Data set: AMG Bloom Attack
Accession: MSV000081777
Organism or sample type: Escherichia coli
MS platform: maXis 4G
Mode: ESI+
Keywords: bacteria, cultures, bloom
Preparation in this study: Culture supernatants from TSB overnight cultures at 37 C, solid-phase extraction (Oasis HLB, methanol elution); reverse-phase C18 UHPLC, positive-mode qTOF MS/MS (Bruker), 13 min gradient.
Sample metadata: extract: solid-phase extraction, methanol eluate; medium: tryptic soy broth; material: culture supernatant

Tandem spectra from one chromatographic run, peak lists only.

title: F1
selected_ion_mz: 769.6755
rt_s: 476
mass_to_charge: [118.996, 151.023, 164.984, 165.984, 179.001, 179.999, 180.982, 181.978, 182.993, 184.001, 194.996, 195.995, 196.976, 197.011, 198.012, 198.994, 199.995, 210.991, 211.992, 212.971, 213.007, 214.007, 214.987, 215.987, 216.995, 223.024, 229.002, 229.999, 231.001, 233.001, 247.012, 248.017, 249.000, 281.101, 435.288, 769.673]
rel: [3, 6, 14, 2, 20, 3, 18, 3, 8, 2, 38, 6, 9, 40, 9, 19, 3, 15, 3, 2, 31, 8, 19, 4, 4, 4, 28, 4, 5, 3, 10, 4, 2, 3, 4, 100]

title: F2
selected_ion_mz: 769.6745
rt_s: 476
mass_to_charge: [153.001, 164.984, 178.963, 178.999, 179.999, 180.981, 181.979, 182.975, 182.997, 183.997, 194.994, 195.994, 196.974, 197.012, 198.013, 198.991, 199.992, 201.003, 210.989, 211.990, 213.006, 214.010, 214.984, 215.991, 217.002, 229.000, 230.001, 230.979, 231.008, 232.995, 247.011, 248.010, 267.091, 269.075, 435.277, 769.673]
rel: [1, 8, 2, 10, 5, 11, 3, 2, 3, 2, 22, 4, 13, 28, 5, 14, 3, 2, 10, 2, 29, 5, 18, 2, 3, 27, 4, 4, 5, 7, 4, 2, 3, 2, 1, 100]

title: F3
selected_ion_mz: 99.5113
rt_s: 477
mass_to_charge: [74.946, 88.002, 97.008, 98.006]
rel: [9, 29, 100, 34]

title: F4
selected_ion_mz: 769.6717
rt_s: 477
mass_to_charge: [164.985, 178.961, 178.999, 180.006, 180.982, 181.981, 182.973, 182.997, 184.993, 194.997, 195.995, 196.975, 197.009, 198.005, 198.989, 199.993, 200.993, 210.988, 211.988, 212.962, 213.006, 214.004, 214.986, 215.984, 216.988, 229.001, 230.002, 231.018, 232.026, 233.003, 247.014, 267.088, 283.078, 449.292, 517.382, 769.673]
rel: [10, 2, 16, 3, 8, 3, 3, 5, 2, 22, 6, 11, 32, 5, 14, 4, 2, 13, 4, 2, 24, 4, 20, 3, 3, 33, 4, 6, 2, 3, 9, 2, 2, 2, 2, 100]

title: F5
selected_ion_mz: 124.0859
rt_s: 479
mass_to_charge: [102.945, 124.085]
rel: [5, 100]

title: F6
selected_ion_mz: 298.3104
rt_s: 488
mass_to_charge: [92.948, 113.041, 180.070, 181.094, 233.894, 253.909, 254.115, 254.282, 257.252, 280.309, 282.982, 296.282]
rel: [23, 28, 63, 15, 33, 37, 23, 22, 100, 19, 44, 29]

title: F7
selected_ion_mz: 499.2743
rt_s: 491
mass_to_charge: [137.008, 186.148, 223.104, 282.124, 304.934, 317.153, 396.997, 408.993, 412.209, 420.763, 497.259, 497.387, 499.271]
rel: [7, 7, 6, 9, 7, 9, 9, 4, 5, 5, 6, 6, 100]

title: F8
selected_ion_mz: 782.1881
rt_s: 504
mass_to_charge: [167.057, 207.034, 223.062, 225.045, 226.041, 226.066, 227.037, 265.010, 266.998, 269.976, 285.005, 286.011, 287.004, 297.079, 299.071, 300.066, 301.057, 302.061, 355.071, 355.101, 356.073, 357.068, 358.072, 360.033, 361.025, 371.092, 372.100, 373.098, 374.093, 375.099, 431.090, 432.087, 445.122, 448.120, 519.146, 782.185]
rel: [9, 7, 16, 13, 6, 4, 13, 7, 8, 5, 9, 5, 5, 8, 13, 8, 13, 5, 9, 5, 8, 9, 5, 7, 11, 11, 10, 18, 6, 6, 11, 6, 7, 7, 5, 100]

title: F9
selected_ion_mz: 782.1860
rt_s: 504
mass_to_charge: [91.061, 107.972, 129.074, 149.041, 167.056, 223.057, 225.042, 227.040, 242.089, 267.012, 267.716, 284.026, 285.009, 286.008, 299.065, 300.072, 301.057, 335.937, 343.031, 355.066, 356.086, 357.067, 360.025, 361.032, 371.094, 372.112, 373.092, 429.080, 430.086, 446.117, 448.208, 505.092, 758.075, 769.684, 779.523, 782.190]
rel: [6, 9, 7, 8, 10, 7, 5, 6, 6, 5, 7, 5, 10, 10, 14, 7, 23, 6, 6, 9, 7, 16, 5, 19, 21, 8, 13, 5, 14, 12, 6, 5, 6, 8, 7, 100]

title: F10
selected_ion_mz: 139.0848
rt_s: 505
mass_to_charge: [92.055, 121.077, 122.088, 139.086]
rel: [7, 30, 11, 100]

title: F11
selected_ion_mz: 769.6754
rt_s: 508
mass_to_charge: [118.999, 153.002, 164.985, 165.985, 169.032, 178.968, 179.001, 180.002, 180.979, 181.981, 182.998, 194.996, 195.996, 196.975, 197.011, 197.974, 198.012, 198.989, 199.994, 200.989, 210.991, 211.998, 213.006, 214.006, 214.987, 215.987, 217.000, 229.002, 230.004, 231.009, 232.996, 247.013, 267.091, 449.296, 520.379, 769.676]
rel: [1, 1, 6, 1, 1, 1, 11, 2, 9, 1, 4, 14, 2, 7, 20, 2, 5, 8, 1, 1, 8, 1, 20, 3, 14, 3, 3, 17, 3, 3, 4, 6, 1, 1, 1, 100]

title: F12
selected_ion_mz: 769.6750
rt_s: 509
mass_to_charge: [151.021, 162.969, 164.986, 178.964, 179.001, 180.000, 180.981, 181.981, 182.994, 183.995, 194.996, 195.996, 196.978, 197.010, 197.979, 198.013, 198.991, 199.995, 200.989, 210.991, 211.989, 213.005, 214.006, 214.986, 215.985, 216.985, 229.001, 230.002, 231.013, 232.995, 233.998, 247.013, 249.004, 267.087, 281.100, 769.673]
rel: [1, 1, 5, 1, 9, 1, 8, 1, 3, 1, 16, 3, 5, 18, 1, 3, 12, 1, 1, 6, 1, 24, 4, 10, 2, 2, 19, 3, 3, 3, 1, 6, 1, 1, 1, 100]
